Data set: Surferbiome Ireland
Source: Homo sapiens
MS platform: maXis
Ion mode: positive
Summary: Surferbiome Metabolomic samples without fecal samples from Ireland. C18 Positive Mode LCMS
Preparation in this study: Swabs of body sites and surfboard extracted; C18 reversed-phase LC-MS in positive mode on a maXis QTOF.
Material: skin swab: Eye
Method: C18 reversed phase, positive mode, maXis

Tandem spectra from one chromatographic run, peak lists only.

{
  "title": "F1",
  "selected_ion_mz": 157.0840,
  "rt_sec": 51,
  "peak_mz": [90.9780,95.0633,95.0885,97.0646,98.0695,98.9890,99.0411,110.0300,111.0792,113.0615,123.0419,130.0834,137.0230,138.0485,139.0007,139.0171,139.0429,139.0750,141.0564,141.0903,142.9658,157.0858],
  "relInt": [9,7,8,6,6,7,17,7,7,15,9,8,6,8,6,7,8,14,7,17,8,100]
}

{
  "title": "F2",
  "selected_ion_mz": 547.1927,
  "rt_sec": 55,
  "peak_mz": [156.0859,205.0976,213.0445,215.0862,232.7728,233.0807,235.0925,266.9258,288.9832,296.0717,310.1807,325.7581,329.0960,337.1044,337.1480,338.1111,339.1119,365.1292,367.8773,397.1506,417.1763,497.1256],
  "relInt": [5,4,4,5,5,19,4,4,4,4,5,3,4,100,6,27,6,6,4,4,4,4]
}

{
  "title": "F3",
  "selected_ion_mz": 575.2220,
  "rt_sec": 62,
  "peak_mz": [141.0871,143.1012,166.7910,185.0859,209.1544,229.0004,235.1293,258.1399,261.1078,261.1476,263.1278,271.0665,289.0341,316.1258,335.1642,337.1028,365.1360,366.1411,367.1460,377.1506,422.0467,455.3019],
  "relInt": [11,11,11,10,11,10,10,10,47,11,10,10,11,11,10,100,72,19,15,9,13,12]
}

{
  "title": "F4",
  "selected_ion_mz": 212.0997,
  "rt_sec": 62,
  "peak_mz": [89.0561,99.0443,101.1384,105.0332,106.0358,109.0624,109.1019,117.0894,123.0429,128.0800,135.0773,149.0605,150.0600,151.0390,153.0906,165.0571,175.0230,177.1051,179.0086,195.1183,209.0050,212.1016],
  "relInt": [5,5,5,53,12,7,6,6,8,5,6,100,18,6,6,5,5,5,5,12,5,6]
}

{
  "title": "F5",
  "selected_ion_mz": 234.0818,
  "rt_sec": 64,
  "peak_mz": [97.0661,100.0737,105.0315,125.0965,139.0732,143.1036,152.1132,155.0373,173.1190,174.1196,175.9236,182.0882,189.0553,189.0963,193.0862,199.1010,201.0724,207.0582,216.0875,217.1231,217.1934,234.0842],
  "relInt": [57,61,59,60,73,54,53,43,63,73,47,50,48,57,57,51,100,49,45,56,53,56]
}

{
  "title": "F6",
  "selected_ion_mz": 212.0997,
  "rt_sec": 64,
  "peak_mz": [74.9096,75.8831,82.9695,84.0813,88.9679,99.0443,105.0334,106.0367,107.0498,119.0506,124.0515,124.8765,127.0472,135.0796,149.0597,150.0634,151.0468,153.0551,153.0950,155.0825,167.0606,167.1017],
  "relInt": [4,5,4,4,4,5,45,7,5,4,4,5,4,5,100,22,5,4,4,6,4,4]
}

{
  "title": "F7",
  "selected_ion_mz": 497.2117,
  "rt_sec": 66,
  "peak_mz": [110.0715,125.0698,135.0957,154.0635,185.0802,186.0823,227.0949,242.0528,245.9684,251.1298,261.1088,267.1597,281.0334,281.1067,337.1040,337.1485,337.1581,338.1072,355.0436,365.1267,365.2324,369.1099],
  "relInt": [6,5,5,5,12,6,8,5,5,5,5,5,5,5,100,9,8,11,5,6,5,5]
}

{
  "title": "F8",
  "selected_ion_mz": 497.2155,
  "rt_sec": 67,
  "peak_mz": [101.0984,109.0623,117.0549,156.0412,163.0714,185.0822,203.0531,205.0606,221.0775,240.0899,249.1491,251.0983,252.1009,279.7486,289.0981,301.1279,313.0617,315.1155,337.1046,338.1099,339.1096,365.1325],
  "relInt": [4,6,6,6,5,23,5,5,4,5,7,6,4,5,5,5,5,5,100,12,6,10]
}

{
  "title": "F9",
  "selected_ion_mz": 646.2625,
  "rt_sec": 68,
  "peak_mz": [99.8908,149.0590,150.0627,163.9636,225.1034,259.0443,273.0893,274.8463,303.1216,315.1216,324.0025,332.1536,333.1690,335.1955,336.1728,337.1049,338.1255,445.2333,467.1823,513.0922,552.1581,591.0856],
  "relInt": [15,100,14,11,13,11,12,14,11,38,11,26,15,13,14,51,12,12,11,11,13,12]
}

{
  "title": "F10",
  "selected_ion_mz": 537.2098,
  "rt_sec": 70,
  "peak_mz": [134.0142,185.1127,207.0951,225.1094,242.9999,252.1292,291.0717,301.1726,305.8512,309.3165,325.1985,335.1710,337.1040,338.1080,340.1093,347.1436,362.0708,366.1501,373.1459,379.1176,379.1601,401.0740],
  "relInt": [10,10,9,33,10,14,9,9,9,12,8,8,100,30,9,11,9,10,10,10,10,9]
}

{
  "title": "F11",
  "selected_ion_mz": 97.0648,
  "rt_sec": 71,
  "peak_mz": [97.0632,97.1031],
  "relInt": [100,37]
}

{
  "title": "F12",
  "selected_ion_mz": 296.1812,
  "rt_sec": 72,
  "peak_mz": [97.0658,107.0826,136.0739,155.9839,165.0955,177.1118,181.1851,183.0988,184.0999,189.1124,217.0378,218.0699,223.0916,228.1586,233.0456,259.1241,263.1264,269.1483,275.0372,277.2140,279.1915,279.2332],
  "relInt": [31,32,24,35,25,33,21,100,44,34,20,36,30,26,28,24,27,35,21,28,27,21]
}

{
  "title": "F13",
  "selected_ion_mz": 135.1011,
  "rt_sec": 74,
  "peak_mz": [86.0964,89.0584,89.0991,91.0631,105.0334,116.0761,117.0934,118.9464,126.0274,135.1010],
  "relInt": [15,31,12,14,14,11,29,10,16,100]
}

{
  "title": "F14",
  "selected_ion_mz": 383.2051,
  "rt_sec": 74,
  "peak_mz": [123.0438,143.1058,147.0804,149.0590,157.0509,157.0833,181.0862,183.1033,184.1026,197.0700,198.0926,213.0705,220.1207,222.0715,223.0961,225.0833,225.1076,267.2733,282.0405,282.0905,307.0900,345.0431],
  "relInt": [28,32,27,30,29,25,37,64,56,32,25,40,28,32,100,26,72,33,32,36,27,25]
}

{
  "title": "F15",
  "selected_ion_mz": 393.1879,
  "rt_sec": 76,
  "peak_mz": [105.0294,141.0893,165.0548,183.1030,207.1009,213.1063,214.0932,221.0718,223.0474,226.0737,226.0946,233.0773,234.0831,234.1087,244.0951,248.0991,261.1024,293.0626,298.1206,353.0014,370.2067,377.3367],
  "relInt": [19,21,21,18,19,24,22,22,20,19,26,100,58,22,19,19,20,18,24,18,23,21]
}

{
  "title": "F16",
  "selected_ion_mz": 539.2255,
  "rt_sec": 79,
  "peak_mz": [143.1060,149.0568,188.0699,197.0200,205.0779,211.0705,223.0885,225.1124,226.1217,228.2070,233.0824,244.0767,249.1047,250.0475,265.1493,315.0487,337.1049,338.1031,339.1129,356.9943,423.1827,442.1811],
  "relInt": [7,6,6,6,6,6,6,22,9,6,6,7,6,5,7,6,100,25,7,8,8,8]
}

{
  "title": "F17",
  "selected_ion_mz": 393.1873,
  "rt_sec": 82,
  "peak_mz": [106.9037,149.0203,163.0739,183.1011,190.8139,195.1299,207.0580,213.0793,213.1117,215.1853,221.0774,223.0592,233.0777,234.0786,251.0163,291.1092,315.1155,330.2076,342.1618,353.0537,355.1297,391.2582],
  "relInt": [13,11,11,20,15,12,12,13,12,13,12,11,100,26,10,14,11,11,11,11,11,12]
}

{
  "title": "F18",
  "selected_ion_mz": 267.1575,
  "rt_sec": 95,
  "peak_mz": [86.0947,114.0931,132.1043,133.0290,135.0981,143.0727,153.0930,165.0907,167.0709,175.1098,183.1005,208.1437,209.1199,216.0699,223.0564,230.8874,231.0890,237.1668,249.1525,259.1213,265.1590,267.1575],
  "relInt": [38,26,35,35,26,35,31,31,34,30,29,29,31,32,29,34,29,34,27,26,28,100]
}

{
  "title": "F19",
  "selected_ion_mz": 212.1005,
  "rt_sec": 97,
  "peak_mz": [79.0568,93.0717,95.0846,105.0340,105.0723,106.0379,113.0551,113.1016,125.0632,135.0831,136.9761,149.0350,149.0593,149.0819,150.0628,153.0872,165.0917,167.0735,169.0500,169.0810,180.9982,181.0864],
  "relInt": [4,4,4,46,4,4,4,4,3,3,3,4,100,9,22,7,4,3,4,3,4,4]
}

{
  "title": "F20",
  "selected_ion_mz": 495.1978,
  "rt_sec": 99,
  "peak_mz": [121.1002,167.0676,173.0822,185.0817,211.1038,268.0701,279.0872,293.1067,297.1260,299.1151,299.1545,305.0348,313.1003,326.9861,335.1128,336.2236,337.1042,338.1081,339.1139,339.1971,368.1136,408.1111],
  "relInt": [8,7,7,41,8,8,7,7,7,7,7,7,7,7,9,7,100,30,12,8,8,9]
}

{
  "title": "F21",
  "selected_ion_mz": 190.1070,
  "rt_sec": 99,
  "peak_mz": [109.0616,113.0613,113.0972,123.1630,128.0664,137.0573,137.0992,139.0402,143.9965,145.9928,149.1003,149.9486,155.0719,157.0883,160.0570,161.0519,162.0043,168.9774,171.1003,173.0794,174.0879,175.0938],
  "relInt": [33,30,30,24,25,27,28,28,29,34,27,41,39,34,39,27,31,25,24,100,43,30]
}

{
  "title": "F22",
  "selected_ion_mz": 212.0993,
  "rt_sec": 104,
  "peak_mz": [95.0515,95.0877,105.0331,106.0366,118.8705,121.0979,123.0438,123.0835,127.0739,132.0493,135.0447,139.0355,140.0486,147.0105,149.0599,150.0610,151.0411,175.0763,177.0509,193.1301,195.1242,196.0972],
  "relInt": [5,4,30,8,5,5,4,5,5,4,4,5,4,4,100,20,5,7,4,4,4,5]
}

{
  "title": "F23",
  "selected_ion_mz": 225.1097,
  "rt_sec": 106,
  "peak_mz": [99.0759,113.0951,113.9656,115.0760,121.0280,123.0770,130.9688,149.0930,150.0972,165.0496,165.0905,179.0696,179.1079,207.0816,207.1005,207.1376,208.1750,209.1215,209.1554,212.1633,214.9870,225.1081],
  "relInt": [20,23,24,23,20,23,20,21,21,22,22,22,24,22,40,33,23,35,22,22,23,100]
}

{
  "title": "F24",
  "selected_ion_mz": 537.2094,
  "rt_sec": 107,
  "peak_mz": [132.0996,181.0461,185.0803,190.1089,207.1009,223.0933,225.0769,225.1118,279.0905,285.0631,297.1123,308.1604,314.1986,317.1158,319.2113,337.1059,337.1661,337.8147,338.1069,339.1003,339.1224,365.1319],
  "relInt": [6,5,5,6,5,7,6,21,6,6,5,6,6,6,7,100,7,8,23,6,8,8]
}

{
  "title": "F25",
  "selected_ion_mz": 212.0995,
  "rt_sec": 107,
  "peak_mz": [92.9585,95.0496,97.1032,99.0437,101.0624,105.0339,107.0867,110.0694,122.0778,123.0461,127.0474,128.0011,135.1164,141.0964,143.9942,149.0602,150.0631,171.1056,175.0228,177.1079,191.0721,195.1021],
  "relInt": [4,7,5,6,4,29,4,5,4,4,4,4,4,4,4,100,17,4,4,5,4,6]
}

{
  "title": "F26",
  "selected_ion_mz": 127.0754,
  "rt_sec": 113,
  "peak_mz": [81.0702,83.0546,85.0657,109.0644,111.0790,116.0270,127.0771],
  "relInt": [62,72,65,56,55,65,100]
}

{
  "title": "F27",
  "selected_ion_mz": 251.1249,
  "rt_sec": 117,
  "peak_mz": [96.0560,106.0749,109.0622,117.0913,121.0651,128.0281,137.0573,143.0867,149.0954,153.1026,183.0306,185.0504,197.1201,199.0975,209.1115,215.1268,217.1088,229.9365,235.1148,239.0712,243.0556,251.1221],
  "relInt": [19,14,15,15,17,22,16,15,16,18,17,15,15,20,17,29,19,15,16,16,15,100]
}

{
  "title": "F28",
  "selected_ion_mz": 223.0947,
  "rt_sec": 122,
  "peak_mz": [99.0464,123.0419,123.0809,125.0922,126.0634,127.0742,129.0380,136.1097,141.9550,143.1108,149.0957,161.0673,165.0908,168.0823,177.0910,178.1215,193.0642,195.1014,207.1400,208.0463,212.0739,223.0958],
  "relInt": [6,6,5,6,4,5,6,4,4,4,6,5,5,4,5,4,5,4,7,5,4,100]
}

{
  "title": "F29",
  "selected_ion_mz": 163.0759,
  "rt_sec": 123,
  "peak_mz": [81.0666,81.9316,91.0556,94.0715,101.0664,105.0328,116.0741,127.0830,129.0898,140.0312,146.0650,148.0537,154.9704,163.0771],
  "relInt": [32,6,28,29,19,72,28,28,55,31,35,40,5,100]
}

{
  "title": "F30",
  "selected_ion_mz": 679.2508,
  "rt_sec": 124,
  "peak_mz": [138.0716,163.0739,216.1575,269.0508,277.0257,285.1317,291.3434,305.1843,312.1409,322.7800,337.1052,338.1075,363.0873,363.2256,365.1357,366.1397,367.1292,368.1177,432.1232,508.0751,515.1664,521.1202],
  "relInt": [4,4,4,4,4,5,5,4,5,4,63,11,5,5,100,23,5,5,5,5,4,5]
}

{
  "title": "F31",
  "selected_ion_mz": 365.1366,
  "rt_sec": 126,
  "peak_mz": [123.0438,163.0433,163.0795,167.0713,179.0668,182.0906,185.0816,187.1358,195.0742,195.1020,201.0862,206.9749,221.0773,228.0805,238.0857,298.1376,328.2154,329.1751,342.1726,345.1021,363.1656,365.1332],
  "relInt": [5,6,5,9,5,5,16,5,5,8,6,5,6,5,6,5,5,5,6,5,7,100]
}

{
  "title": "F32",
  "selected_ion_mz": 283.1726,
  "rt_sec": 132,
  "peak_mz": [89.0595,97.0679,98.9809,99.0436,113.0591,117.0548,119.0895,125.0786,125.0941,131.0871,133.1067,149.0906,151.0777,167.1066,173.0952,177.1340,189.0575,191.0143,195.1020,235.1290,247.1311,265.1412],
  "relInt": [51,47,54,68,50,61,48,49,50,55,55,47,48,47,94,48,47,49,48,47,100,58]
}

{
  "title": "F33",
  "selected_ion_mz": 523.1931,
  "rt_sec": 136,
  "peak_mz": [97.0269,120.0656,180.0846,183.0847,209.0788,211.0756,223.9003,251.1255,266.1503,267.1255,275.1046,281.1350,283.1168,311.1255,311.1561,325.1510,335.1132,337.1050,338.1093,339.1471,347.1499,365.1325],
  "relInt": [4,4,4,4,9,14,4,9,4,4,5,6,6,8,4,4,6,100,22,6,8,5]
}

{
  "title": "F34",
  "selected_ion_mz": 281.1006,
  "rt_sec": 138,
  "peak_mz": [127.0418,141.0539,145.1007,165.0931,171.0042,185.0858,185.1479,188.0534,189.1618,192.0736,193.0556,200.0700,209.0776,219.0626,219.9085,247.1357,253.1245,259.0315,259.0642,265.1443,268.0677,277.0752],
  "relInt": [97,47,50,45,45,48,59,47,51,50,53,43,76,78,56,59,48,63,49,62,100,46]
}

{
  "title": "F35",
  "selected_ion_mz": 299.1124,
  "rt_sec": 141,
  "peak_mz": [101.0604,121.0652,128.0753,133.0976,141.0869,163.1525,170.1163,174.1036,185.0783,190.0924,203.0705,204.0825,209.0818,226.1483,244.0577,263.0952,265.1468,268.0668,277.0724,277.0956,283.1723,284.1543],
  "relInt": [50,45,43,44,45,57,48,49,68,44,80,49,72,52,46,50,50,100,73,47,75,47]
}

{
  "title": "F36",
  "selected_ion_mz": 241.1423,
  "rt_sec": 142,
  "peak_mz": [86.0945,99.0428,101.0613,109.0635,109.1089,119.0852,120.0895,125.0608,125.0964,140.0735,143.1272,149.0987,153.0895,155.0683,177.0871,183.1021,205.1174,223.0917,223.1332,225.1117,234.0816,241.1413],
  "relInt": [16,25,22,18,15,28,15,15,26,16,16,27,26,28,22,25,34,34,23,27,16,100]
}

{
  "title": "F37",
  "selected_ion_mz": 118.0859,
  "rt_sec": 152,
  "peak_mz": [91.0633,118.0859],
  "relInt": [17,100]
}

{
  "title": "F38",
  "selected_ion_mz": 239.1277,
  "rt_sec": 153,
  "peak_mz": [93.0697,97.0465,99.0474,105.0350,111.0793,123.0462,123.0793,127.0729,163.0738,164.0796,181.0854,183.1035,193.1231,195.1351,203.1042,220.1505,221.1176,223.0623,223.1335,223.1573,230.1479,239.1258],
  "relInt": [22,27,32,31,21,24,35,28,42,33,34,24,26,21,27,27,22,29,43,29,26,100]
}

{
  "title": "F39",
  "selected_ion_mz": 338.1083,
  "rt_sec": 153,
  "peak_mz": [126.0946,148.1239,149.1005,167.0709,169.0448,210.2194,213.1306,223.1404,224.0758,230.1781,234.1427,252.1137,252.8781,258.0504,260.0757,263.1172,279.1273,296.1130,298.0797,321.1767,336.1942,338.1087],
  "relInt": [14,17,18,17,15,15,18,19,16,14,17,16,17,19,15,15,14,15,18,23,22,100]
}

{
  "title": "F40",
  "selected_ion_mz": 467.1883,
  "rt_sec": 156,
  "peak_mz": [115.1081,137.0388,139.0760,149.0979,189.0524,192.0846,201.0920,209.1341,225.1083,233.0761,243.1178,265.1005,265.1438,266.1429,267.1580,268.0839,273.1353,281.1900,283.1533,285.0967,448.2246,467.1867],
  "relInt": [5,4,4,4,4,4,7,5,10,6,4,6,6,6,8,5,4,5,12,4,6,100]
}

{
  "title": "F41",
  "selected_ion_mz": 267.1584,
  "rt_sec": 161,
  "peak_mz": [111.0796,121.0631,131.0841,157.0874,159.0783,163.0765,187.0748,189.0910,199.0715,204.0782,205.0844,205.1233,206.0953,213.1097,221.1550,231.1236,232.1019,249.1117,249.1426,250.1170,251.1232,267.1568],
  "relInt": [8,7,7,14,9,8,12,10,9,8,8,6,8,22,8,37,7,100,18,20,9,55]
}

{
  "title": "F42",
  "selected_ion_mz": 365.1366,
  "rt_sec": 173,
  "peak_mz": [99.0431,151.0366,151.1144,161.0998,167.0689,168.0726,170.0618,183.1006,207.1380,234.1181,249.1928,250.1886,253.1433,328.2180,329.1934,330.1857,331.1760,342.2094,348.1664,349.1277,349.1967,365.1403],
  "relInt": [24,19,17,20,56,25,21,22,19,20,18,18,27,20,21,18,28,19,18,18,18,100]
}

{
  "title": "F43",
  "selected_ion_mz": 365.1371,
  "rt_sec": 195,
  "peak_mz": [93.0716,95.0167,111.0814,118.1284,137.0610,140.1183,167.0702,183.0578,188.0699,200.1292,231.1169,248.1382,251.1645,309.1641,327.2397,328.2350,330.1845,347.2229,349.1945,363.1431,363.1844,365.1367],
  "relInt": [18,13,12,13,13,12,12,12,14,16,14,18,12,13,16,18,12,15,17,16,28,100]
}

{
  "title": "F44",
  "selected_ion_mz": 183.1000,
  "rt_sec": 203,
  "peak_mz": [92.0581,100.0499,107.0540,109.0998,113.0627,114.9611,119.0875,123.0810,124.0823,125.0611,133.0840,137.0482,137.0963,137.1321,141.0919,147.0734,150.0682,155.1066,155.1395,165.0948,167.1172,183.1006],
  "relInt": [11,25,13,11,22,11,12,33,14,26,12,13,22,25,12,12,11,13,18,19,12,100]
}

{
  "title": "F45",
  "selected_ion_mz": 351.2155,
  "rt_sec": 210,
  "peak_mz": [99.0456,109.0641,135.0819,147.0951,189.0909,206.0783,209.1228,213.1347,221.1161,249.1220,289.1761,316.1785,331.1963,332.2220,333.1666,333.2060,334.1024,335.1881,349.1304,349.1805,349.2083,351.2115],
  "relInt": [16,9,16,8,9,11,8,13,9,9,9,8,10,8,20,10,9,9,8,9,16,100]
}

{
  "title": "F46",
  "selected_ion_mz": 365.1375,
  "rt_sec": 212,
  "peak_mz": [95.0880,99.0436,101.0598,103.0526,117.0894,123.0793,149.0568,182.1258,189.1120,191.1053,193.0902,197.1177,204.0913,205.1206,209.0509,217.1484,219.1283,291.1502,347.1906,348.2078,349.1976,365.1395],
  "relInt": [10,14,26,9,11,16,14,10,17,10,13,15,12,15,10,13,10,13,12,11,14,100]
}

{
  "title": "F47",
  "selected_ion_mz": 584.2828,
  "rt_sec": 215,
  "peak_mz": [97.0288,163.0752,175.1097,181.0475,184.0741,185.0742,239.1607,249.1482,267.1537,268.0825,268.1682,337.1045,347.1735,373.1909,381.0982,427.1953,450.1796,565.3286,568.3402,581.2986,582.2841,584.2817],
  "relInt": [3,5,3,6,100,11,4,4,10,5,5,7,4,4,4,4,4,4,4,5,4,61]
}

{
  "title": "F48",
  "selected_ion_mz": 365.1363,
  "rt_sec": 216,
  "peak_mz": [99.0422,113.0803,124.0788,126.0275,137.0597,165.0913,167.0667,183.0980,195.0977,227.1240,236.1452,247.0835,275.1956,310.2262,313.1739,331.1913,347.2224,349.2003,350.2099,363.1767,363.2184,365.1375],
  "relInt": [12,8,8,9,11,11,10,12,13,8,9,8,11,10,11,11,15,9,8,32,8,100]
}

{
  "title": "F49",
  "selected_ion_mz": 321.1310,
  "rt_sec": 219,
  "peak_mz": [108.0866,115.0226,121.1023,124.0447,153.0681,164.0703,165.0878,169.1272,175.1174,180.1217,186.0712,199.0954,215.0247,219.0661,252.2048,277.1609,285.1699,287.1580,292.2020,305.1336,305.1704,321.1292],
  "relInt": [10,9,9,10,10,10,9,9,10,10,9,10,10,9,9,11,10,11,9,13,15,100]
}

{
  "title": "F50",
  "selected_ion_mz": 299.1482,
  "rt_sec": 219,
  "peak_mz": [97.0444,99.0461,101.0603,107.0823,131.0825,137.0930,138.1274,149.0592,161.0921,169.0864,171.0608,183.0972,193.1208,194.0787,198.1177,203.1038,221.1175,222.1166,247.1329,265.1420,279.1600,281.1309],
  "relInt": [35,90,41,36,47,35,76,100,39,39,36,40,35,41,35,41,44,47,35,67,36,50]
}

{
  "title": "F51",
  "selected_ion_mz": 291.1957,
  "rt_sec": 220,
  "peak_mz": [120.0938,129.0563,137.0980,138.0949,140.0876,149.1003,151.1120,158.0814,172.1002,175.1122,179.1680,192.1479,193.1135,194.0899,196.1363,206.0914,207.1409,219.1751,255.1611,273.1889,289.1467,291.1982],
  "relInt": [61,100,57,57,64,63,82,56,62,61,56,56,61,58,59,68,57,57,57,65,57,68]
}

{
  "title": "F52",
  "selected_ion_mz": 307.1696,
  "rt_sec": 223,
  "peak_mz": [93.0697,107.0488,107.0889,121.0631,121.0994,123.0837,131.0499,137.0970,143.0853,147.0444,157.0984,165.0564,205.1217,240.2071,243.1366,247.1721,251.2042,253.1753,255.1687,289.1783,298.1585,305.1690],
  "relInt": [40,56,60,45,47,42,100,44,43,40,41,70,63,45,41,58,41,76,74,42,42,78]
}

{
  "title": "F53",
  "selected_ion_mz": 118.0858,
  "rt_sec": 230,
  "peak_mz": [83.7953,118.0866],
  "relInt": [11,100]
}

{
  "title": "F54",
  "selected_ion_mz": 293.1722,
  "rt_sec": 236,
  "peak_mz": [99.0452,99.0788,111.0770,123.0749,127.1100,138.0600,149.1078,153.0536,177.0882,185.1941,191.1135,195.1328,209.1170,235.1140,246.1899,257.1745,275.1974,276.2060,277.2136,283.1268,288.3113,293.1739],
  "relInt": [33,54,32,31,28,30,30,29,31,29,28,28,57,31,32,33,38,35,43,37,32,100]
}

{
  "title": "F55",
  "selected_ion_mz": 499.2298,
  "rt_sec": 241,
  "peak_mz": [133.0999,155.0148,165.0916,167.0716,182.0477,193.0859,235.1229,237.1015,255.1271,261.1105,263.1124,299.1544,349.1724,357.1290,399.2235,444.2813,461.2374,465.2864,496.2595,496.3058,497.2363,497.2701],
  "relInt": [23,14,14,17,15,15,15,15,22,100,27,14,15,15,16,20,16,20,22,29,19,22]
}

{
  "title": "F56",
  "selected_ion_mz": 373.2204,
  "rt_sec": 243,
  "peak_mz": [86.0981,93.0714,97.0992,99.0441,121.0682,127.0761,149.0593,157.0980,161.1299,167.1116,181.0646,189.1090,245.1416,296.1944,309.2112,317.2641,319.1919,338.2015,342.2348,354.6723,371.2019,373.2217],
  "relInt": [24,28,24,23,28,37,50,22,22,31,23,28,33,30,23,24,26,36,22,27,23,100]
}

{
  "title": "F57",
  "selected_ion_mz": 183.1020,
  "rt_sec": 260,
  "peak_mz": [92.8876,95.0477,99.0403,101.0584,109.0478,122.1020,123.0462,123.0792,125.0592,132.9739,137.1366,147.1191,155.1087,155.1461,164.0935,165.0968,165.1187,167.1017,168.0873,175.0282,183.0986],
  "relInt": [29,27,26,29,3,23,9,12,87,18,23,29,27,31,25,21,25,24,28,24,100]
}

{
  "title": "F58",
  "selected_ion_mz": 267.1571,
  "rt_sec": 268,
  "peak_mz": [99.0403,107.0826,113.0592,121.1002,133.0999,135.0772,148.1069,167.1085,173.0894,179.1129,207.0495,225.0557,233.1868,236.0994,238.1227,245.1055,249.0989,249.1823,250.1926,251.1592,251.2048,267.1567],
  "relInt": [18,18,21,20,22,22,21,30,18,19,18,20,33,26,20,19,20,26,20,18,33,100]
}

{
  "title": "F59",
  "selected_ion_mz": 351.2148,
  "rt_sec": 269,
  "peak_mz": [90.9741,95.0865,125.0987,129.0785,134.0995,137.0645,146.1131,149.0990,151.0952,167.1094,173.1347,173.7839,187.0964,211.0993,213.1056,245.1119,270.1050,292.1515,315.2195,335.1496,349.1968,351.2169],
  "relInt": [7,8,9,8,8,10,8,10,8,8,11,9,10,8,7,8,8,9,14,8,13,100]
}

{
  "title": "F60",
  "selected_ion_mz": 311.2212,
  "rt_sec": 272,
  "peak_mz": [91.0558,93.0704,97.1008,99.0455,121.1027,123.0808,154.0687,155.1073,174.1355,195.1367,215.0906,221.1538,267.1927,273.1851,275.1622,275.1954,277.1750,293.1772,293.2113,294.2122,295.1540,311.2188],
  "relInt": [29,16,23,24,22,25,20,23,16,24,16,17,19,19,17,28,22,20,32,35,16,100]
}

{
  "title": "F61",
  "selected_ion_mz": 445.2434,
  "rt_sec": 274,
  "peak_mz": [91.0508,95.0866,105.0316,149.0609,159.0611,165.0874,189.1302,227.1276,233.0771,239.1263,240.1336,245.1509,257.1399,261.1105,276.1896,394.2568,409.2498,410.2291,411.2360,427.1863,427.2360,429.2419],
  "relInt": [20,19,16,43,30,18,19,55,26,100,19,19,23,34,16,18,18,26,24,32,76,20]
}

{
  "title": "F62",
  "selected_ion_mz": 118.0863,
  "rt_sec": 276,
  "peak_mz": [116.3377,118.0870],
  "relInt": [13,100]
}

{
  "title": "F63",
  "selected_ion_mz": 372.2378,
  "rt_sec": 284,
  "peak_mz": [85.0630,107.0854,141.0823,143.1059,149.0606,149.0958,167.1054,168.1133,184.1364,189.1157,189.1673,192.8817,227.1241,244.1386,320.1782,337.1963,338.2069,339.2449,355.2126,355.2563,356.2219,357.1818],
  "relInt": [26,36,21,22,69,34,100,35,22,22,21,25,31,22,23,38,35,25,48,34,30,25]
}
